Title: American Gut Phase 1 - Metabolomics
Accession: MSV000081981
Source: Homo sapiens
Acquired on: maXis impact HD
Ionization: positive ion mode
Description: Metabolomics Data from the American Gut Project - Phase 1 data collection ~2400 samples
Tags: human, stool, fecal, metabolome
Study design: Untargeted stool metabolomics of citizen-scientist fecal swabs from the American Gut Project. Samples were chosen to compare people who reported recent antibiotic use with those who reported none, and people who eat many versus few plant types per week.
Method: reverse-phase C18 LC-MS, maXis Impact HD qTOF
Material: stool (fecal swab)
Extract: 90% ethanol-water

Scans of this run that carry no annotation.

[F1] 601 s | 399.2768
large, 30-100%: 106.9641, 145.0269, 147.9110, 200.0901, 212.0674, 215.1195, 233.0784, 273.1493, 296.2962, 307.2274, 313.1547, 353.7927, 397.2422

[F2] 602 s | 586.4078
large, 30-100%: 583.3655, 586.4027 | medium, 5-30%: 113.1376, 227.2066, 228.2027, 234.1794, 239.0783, 242.2785, 254.9850, 264.2710, 281.0916, 293.7091, 306.8201, 310.3142, 311.2900, 326.2809, 420.3861, 469.3143, 479.3107, 543.3544, 566.5372, 576.4211, 580.4276, 582.8693, 583.3101, 584.2566, 584.3987

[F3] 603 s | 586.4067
large, 30-100%: 586.4058 | medium, 5-30%: 98.9867, 102.1039, 117.0899, 131.0869, 175.1345, 206.1329, 226.8744, 253.9875, 290.9201, 294.0063, 325.2807, 455.9866, 516.0001, 521.4029, 538.5488, 540.1980, 540.9368, 547.0142, 572.5520, 582.8694, 583.2897, 583.3760, 583.8684, 583.9225, 584.4002, 584.4796, 584.8996

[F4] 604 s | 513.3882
large, 30-100%: 147.0406, 511.3870, 513.3940 | medium, 5-30%: 80.9466, 117.0902, 137.1337, 157.1248, 158.1071, 216.1698, 225.1668, 256.2578, 269.1441, 274.2739, 283.2591, 289.1479, 303.1747, 307.1901, 312.1775, 316.1682, 326.9630, 388.1095, 395.8001, 469.3122, 469.3477, 471.2073, 507.0675, 510.3637, 511.3068

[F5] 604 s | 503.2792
large, 30-100%: 503.2850 | medium, 5-30%: 353.2258, 371.1135, 457.2780, 464.9662, 466.6577, 499.9329, 501.3457 | small, 0-5%: 200.9733, 215.0923, 235.0860, 308.9120, 347.1306, 354.2265, 364.9827, 386.2720, 399.2440, 437.1949, 437.2368, 458.2742, 487.3846, 499.8899, 500.1244, 501.4487

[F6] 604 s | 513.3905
large, 30-100%: 147.0409, 513.3925 | medium, 5-30%: 87.0436, 211.2545, 240.1289, 252.9707, 308.9477, 330.8459, 348.9648, 397.1696, 411.3225, 469.3249, 471.8186, 510.3179, 511.2823, 511.3348, 511.3883 | small, 0-5%: 209.0754, 286.2744, 314.9653, 345.7431, 355.1813, 369.2230, 457.3502, 465.2678, 496.8998, 510.4002, 511.1991

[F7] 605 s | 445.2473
large, 30-100%: 443.2975, 443.3320 | medium, 5-30%: 149.0919, 150.1338, 151.1136, 169.0721, 188.0448, 207.0342, 226.9570, 242.9193, 285.1245, 295.1836, 342.2019, 353.2286, 357.1861, 371.2255, 399.2303, 400.2621, 418.3889, 428.2402, 429.2922, 440.0783, 443.1693

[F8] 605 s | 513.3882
large, 30-100%: 147.0401, 513.3876 | medium, 5-30%: 148.0368, 256.2634, 510.4111, 511.4114 | small, 0-5%: 97.0624, 132.1035, 159.1006, 229.2190, 236.1371, 255.2278, 283.1747, 375.1949, 387.2387, 391.2079, 404.9744, 427.2596, 444.9594, 459.2214, 466.3775, 467.3585, 469.3185, 470.3198, 471.7832, 495.3392, 510.2286, 511.2597

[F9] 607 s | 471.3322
large, 30-100%: 471.3302 | medium, 5-30%: 468.4267 | small, 0-5%: 80.9491, 96.0904, 115.9650, 223.9183, 235.1396, 239.0286, 291.1797, 423.0909, 457.2606, 465.6766, 468.2387, 468.9929, 469.1881, 469.2692

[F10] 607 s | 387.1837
large, 30-100%: 341.1944, 385.2534, 385.3010 | medium, 5-30%: 82.0738, 148.1239, 150.1006, 168.0742, 225.0656, 233.2383, 251.0071, 283.1536, 295.1889, 309.2791, 321.2946, 341.1393, 342.2009, 365.1428, 384.4624, 385.0572, 385.3605

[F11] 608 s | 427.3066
large, 30-100%: 427.3039 | small, 0-5%: 135.0010, 191.1071, 223.9416, 225.0412, 301.1370, 339.1091, 369.1479, 370.0919, 381.2471, 391.1313, 405.9331, 425.1328

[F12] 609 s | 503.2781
large, 30-100%: 503.2828 | medium, 5-30%: 343.1703, 399.2397, 457.2733, 501.2132, 501.3019, 501.3429 | small, 0-5%: 131.0842, 177.1065, 325.3544, 358.1853, 387.2432, 400.2531, 410.2493, 411.2827, 416.1176, 436.1320, 437.1947, 452.9781, 458.2791, 461.0091

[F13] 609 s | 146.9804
large, 30-100%: 123.9641, 133.9595, 146.9823 | medium, 5-30%: 131.9630

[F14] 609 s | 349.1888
large, 30-100%: 349.1856 | medium, 5-30%: 87.0438, 89.0600, 167.0304, 232.9869, 304.1328, 347.1234, 347.1607 | small, 0-5%: 140.9700, 303.0841, 325.9529

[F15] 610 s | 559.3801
large, 30-100%: 559.3780 | medium, 5-30%: 87.0434, 90.9788, 99.0799, 137.0542, 138.0641, 145.0900, 170.9758, 201.1455, 203.1284, 237.1050, 250.1503, 289.1252, 295.1899, 319.2013, 437.1862, 443.1148, 457.2913, 495.3244, 515.3212, 516.3338, 556.3624, 556.4158, 556.9758, 557.2834, 557.3137, 557.3696, 557.3947

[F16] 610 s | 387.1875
large, 30-100%: 341.2004, 385.2593, 385.2931 | medium, 5-30%: 183.0622, 216.9277, 219.1189, 241.0359, 267.0683, 283.1591, 342.1539, 342.1998, 343.2084

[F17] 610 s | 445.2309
large, 30-100%: 152.1524, 167.0693, 189.8960, 341.1982, 353.2058, 359.0264, 376.9831, 399.2387, 406.9911, 430.6555, 442.3364, 442.8460, 443.0402, 443.2657, 443.3365 | medium, 5-30%: 109.0984, 161.0774, 261.2561, 377.1746, 402.0091, 402.9919, 407.2854, 411.0648, 428.9898, 439.2279

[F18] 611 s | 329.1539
large, 30-100%: 329.1567 | medium, 5-30%: 79.0546, 90.9723, 98.9841, 115.9590, 261.1034, 288.8838, 327.3912 | small, 0-5%: 88.0745, 225.1111, 286.9866

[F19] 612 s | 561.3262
large, 30-100%: 559.3800, 561.3267 | medium, 5-30%: 101.9497, 163.0812, 282.2792, 503.2794, 504.1565, 513.3047, 515.3207, 559.5146 | small, 0-5%: 98.9838, 145.0841, 161.1336, 211.1613, 263.2348, 278.2789, 285.1319, 299.1469, 301.1283, 356.0215, 357.0864, 469.3320, 485.3427, 491.0284, 491.2438, 512.4293, 515.7638, 516.3085

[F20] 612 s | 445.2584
large, 30-100%: 443.2950 | medium, 5-30%: 233.1676, 254.1555, 314.9657, 321.1458, 399.1878, 399.2306, 400.2215, 427.3629

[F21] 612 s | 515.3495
large, 30-100%: 515.3557 | medium, 5-30%: 359.6741, 513.3907 | small, 0-5%: 85.1008, 133.0260, 210.0116, 256.2290, 256.2641, 273.2411, 280.0524, 280.1272, 283.2617, 321.1202, 448.2797, 453.3711, 468.3492, 469.3222, 512.4992, 513.3260, 513.4636, 513.5042

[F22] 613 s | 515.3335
large, 30-100%: 293.1761, 512.4834, 512.5097, 513.3813 | medium, 5-30%: 197.0939, 240.9626, 283.2692, 284.2687, 313.0373, 325.2786, 358.2199, 360.2545, 411.3197, 422.6590, 457.3582, 470.3139, 473.2606, 474.9558, 487.3707, 499.2404, 499.3614, 512.3019, 512.3644, 513.2462, 513.5040

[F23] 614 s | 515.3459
large, 30-100%: 133.0233, 173.1263, 274.2552, 283.2663, 469.3227, 513.2343, 513.3836, 513.4995 | medium, 5-30%: 167.0555, 205.0452, 256.2565, 278.8094, 350.9999, 377.0094, 411.2556, 444.4550, 454.3715, 457.3451, 467.3547, 471.3117, 474.2893, 490.2324, 512.4594, 512.9856, 513.3456

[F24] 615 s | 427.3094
large, 30-100%: 427.3051 | medium, 5-30%: 80.9492, 90.9769, 123.0411, 159.0804, 164.9937, 165.0911, 207.0382, 219.2124, 225.1063, 247.1781, 259.0908, 261.1834, 262.0546, 343.2282, 359.1887, 371.2136, 425.2046 | small, 0-5%: 341.1386, 421.7509, 425.2868

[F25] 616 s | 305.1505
large, 30-100%: 80.9510, 113.0659, 145.0996, 170.0716, 259.0492, 265.1231, 303.1088, 303.2402, 303.3102

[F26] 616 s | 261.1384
large, 30-100%: 146.8357, 199.0287, 204.9888, 245.1585

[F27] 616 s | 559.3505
large, 30-100%: 87.0419, 145.0863, 162.9953, 169.0499, 200.8582, 207.0236, 209.9610, 225.0486, 226.1159, 271.2260, 281.3005, 299.1423, 331.3363, 352.8098, 363.0124, 392.7650, 459.2945, 496.2678, 501.3869, 503.3433, 515.2549, 527.2874, 543.3531, 556.3850, 556.4350, 557.2819, 557.3968 | medium, 5-30%: 303.0783

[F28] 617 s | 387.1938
large, 30-100%: 385.2596, 387.1982 | medium, 5-30%: 341.1924 | small, 0-5%: 82.9440, 168.9773, 177.1103, 236.2393, 239.1529, 250.9372, 255.7476, 313.2377, 342.1967, 343.1855, 371.1812, 371.2267, 373.9316, 385.2193

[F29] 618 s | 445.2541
large, 30-100%: 399.2292, 443.2968, 443.3334 | medium, 5-30%: 90.9777, 116.1089, 290.9603, 305.2883, 308.2298, 311.1614, 341.1936, 354.6972, 371.2487, 381.3451, 443.1596, 443.2400

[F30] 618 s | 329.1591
large, 30-100%: 329.1558 | medium, 5-30%: 117.9574, 165.0665, 190.9022, 192.0653, 207.1178, 259.1178, 283.1492, 286.9911, 310.3097, 327.0868, 327.2181, 327.2571, 327.3327 | small, 0-5%: 158.9586, 256.0569, 293.7107

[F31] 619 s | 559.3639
large, 30-100%: 182.0917, 397.7750, 457.2819, 515.3165, 556.3002, 556.3745, 557.3854, 557.4095 | medium, 5-30%: 87.0406, 145.0958, 165.0887, 250.9645, 255.1576, 265.9979, 282.2458, 309.1286, 315.1768, 379.2544, 399.2424, 421.1312, 448.9280, 479.3309, 481.9982, 489.0768, 503.2650, 511.4146, 516.3258, 519.2731

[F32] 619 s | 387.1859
large, 30-100%: 341.1971, 385.2593 | medium, 5-30%: 89.0616, 126.0894, 220.1698, 249.1473, 327.1975, 371.2239, 385.3481

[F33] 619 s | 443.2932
large, 30-100%: 87.0422, 88.0461, 274.8866, 299.1973, 305.1469, 308.0963, 311.0764, 335.0193, 341.1927, 352.6830, 357.1923, 372.9666, 399.2389, 400.2343, 406.9634, 410.2031, 424.9767, 441.1996, 441.2717, 441.3067 | medium, 5-30%: 441.4427

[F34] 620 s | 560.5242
large, 30-100%: 107.8509, 154.0996, 174.1469, 183.0682, 233.1794, 240.0906, 254.0386, 281.0948, 300.1501, 313.1940, 333.2737, 372.2032, 423.1323, 479.3208, 515.3168, 516.3303, 522.9764, 557.3959, 558.3905, 558.9938, 560.5212 | medium, 5-30%: 171.1344, 242.2705, 259.0010, 281.2926, 339.1892, 472.9233, 557.2295

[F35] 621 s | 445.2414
large, 30-100%: 445.2415 | medium, 5-30%: 399.2338, 443.2632, 443.3042 | small, 0-5%: 88.0607, 133.0853, 165.0301, 199.9448, 215.1466, 243.9398, 249.1787, 250.1861, 272.1150, 275.0526, 278.1098, 341.1953, 347.1724, 371.2200, 381.1384, 388.8865, 398.0431, 404.9774, 424.8547, 427.3629, 428.1713, 442.9327, 442.9699, 443.1965

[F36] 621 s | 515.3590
large, 30-100%: 515.3562 | medium, 5-30%: 117.9583, 283.2607, 354.9637, 457.3247, 469.3187, 473.5728 | small, 0-5%: 122.9815, 161.0023, 227.0291, 281.0504, 301.1140, 327.1261, 353.2297, 408.9499, 424.2447, 436.1966, 441.8110, 445.0976, 450.0894, 451.0069, 458.3144, 478.9547, 488.3109, 512.2565, 512.3813, 513.3775, 513.5104

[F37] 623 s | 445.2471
large, 30-100%: 443.3391, 445.2451 | medium, 5-30%: 399.2360, 400.2412, 443.2960 | small, 0-5%: 123.0760, 178.1072, 229.1414, 249.1880, 255.1471, 261.9566, 279.9687, 318.9900, 341.1813, 349.1530, 402.9762, 403.9719, 404.3067, 427.2016, 442.3586, 442.7573, 443.2270

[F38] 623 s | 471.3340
large, 30-100%: 471.3292 | medium, 5-30%: 425.2839 | small, 0-5%: 270.9775, 296.1009, 302.0024, 369.1472, 411.2099, 423.3087, 428.9613, 430.9605, 447.1586, 468.4913, 469.4017

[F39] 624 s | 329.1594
large, 30-100%: 329.1586 | medium, 5-30%: 88.0360, 88.0756, 90.9787, 158.9690, 162.9983, 327.1392, 327.2876, 327.3939 | small, 0-5%: 240.8706

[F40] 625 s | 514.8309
large, 30-100%: 133.0887, 159.9618, 160.9743, 162.9742, 175.0409, 177.1146, 218.9318, 222.9769, 264.2711, 274.2797, 328.2010, 369.2353, 382.7473, 386.2167, 398.2892, 399.0383, 449.2179, 450.3377, 454.2543, 462.3185, 466.3365, 469.3340, 476.9677, 512.4900, 513.3221

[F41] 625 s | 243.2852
large, 30-100%: 85.1023, 243.2876 | medium, 5-30%: 99.1161, 129.0178, 168.8181 | small, 0-5%: 179.0920, 210.8894, 240.8147

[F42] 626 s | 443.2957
large, 30-100%: 399.2383 | medium, 5-30%: 89.0624, 140.0531, 145.0995, 163.1239, 181.0881, 187.0349, 225.0416, 249.1387, 273.0539, 311.3093, 371.2286, 400.2650, 423.3307, 441.1514, 441.1823, 441.3614

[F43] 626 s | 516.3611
large, 30-100%: 516.3577 | medium, 5-30%: 91.0380, 97.0320, 127.0434, 133.0839, 151.0991, 160.9607, 175.1487, 188.9677, 212.9683, 219.0354, 262.1466, 265.2660, 267.2831, 282.2856, 333.1095, 423.2654, 446.9574, 451.2893, 453.2993, 458.9453, 476.9926, 479.3061, 507.8145, 513.3478, 513.4286, 514.3816, 514.8298

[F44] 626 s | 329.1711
large, 30-100%: 118.0835, 124.0854, 130.9590, 175.0385, 211.0683, 283.1482, 310.3141, 311.1765, 327.2247, 327.2838, 327.3837

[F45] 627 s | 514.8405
large, 30-100%: 85.0296, 90.9752, 91.0410, 143.0304, 145.0548, 148.0082, 172.9678, 180.1098, 188.9717, 225.8107, 238.2487, 252.1723, 259.0105, 264.2727, 265.2754, 282.2867, 311.2865, 339.2191, 366.9668, 377.4106, 471.2338, 472.2902, 473.2739, 512.0038, 512.5108, 512.7014, 513.2396, 514.8426

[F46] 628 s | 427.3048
large, 30-100%: 427.3051 | medium, 5-30%: 135.0894, 408.3045, 425.3366 | small, 0-5%: 90.9752, 139.1197, 164.0738, 189.1238, 191.1008, 219.1378, 237.1158, 356.2293, 379.3071, 381.3441, 399.2857, 424.4543, 425.2147

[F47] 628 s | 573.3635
large, 30-100%: 573.3587 | medium, 5-30%: 133.0848, 138.1008, 182.0641, 227.2076, 243.2852, 287.2363, 370.2198, 404.9829, 427.2652, 469.3135, 470.3153, 485.3180, 486.3149, 491.2853, 518.8525, 553.3891, 570.3162, 570.3892, 571.2792, 571.3726, 571.4227, 571.5378

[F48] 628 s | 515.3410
large, 30-100%: 127.0396, 148.0357, 158.9575, 197.1260, 236.9969, 256.2617, 257.2306, 257.2632, 283.2768, 349.0064, 362.1794, 393.1625, 397.1762, 449.9874, 477.4554, 506.8385, 509.7819, 512.4536, 512.5149, 513.1524, 513.3438, 513.3940, 513.5068

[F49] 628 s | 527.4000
large, 30-100%: 527.4074 | medium, 5-30%: 121.1035, 133.0235, 219.1675, 220.1414, 307.1589, 489.0033, 503.3970, 509.4111, 524.3769, 524.8389, 525.2773, 525.3699, 525.4145 | small, 0-5%: 256.2630, 333.2831, 345.1949, 366.2020, 403.3529, 405.2282, 424.9224, 439.3633, 485.2645, 525.5422

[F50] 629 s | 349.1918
large, 30-100%: 195.1043, 289.1879, 331.1818, 347.0583, 347.1558

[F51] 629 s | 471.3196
large, 30-100%: 87.0455, 105.0458, 240.1537, 262.1658, 284.1501, 337.8462, 343.2334, 353.8087, 386.9852, 468.5462, 469.2090, 469.3146, 469.3744 | medium, 5-30%: 468.2412
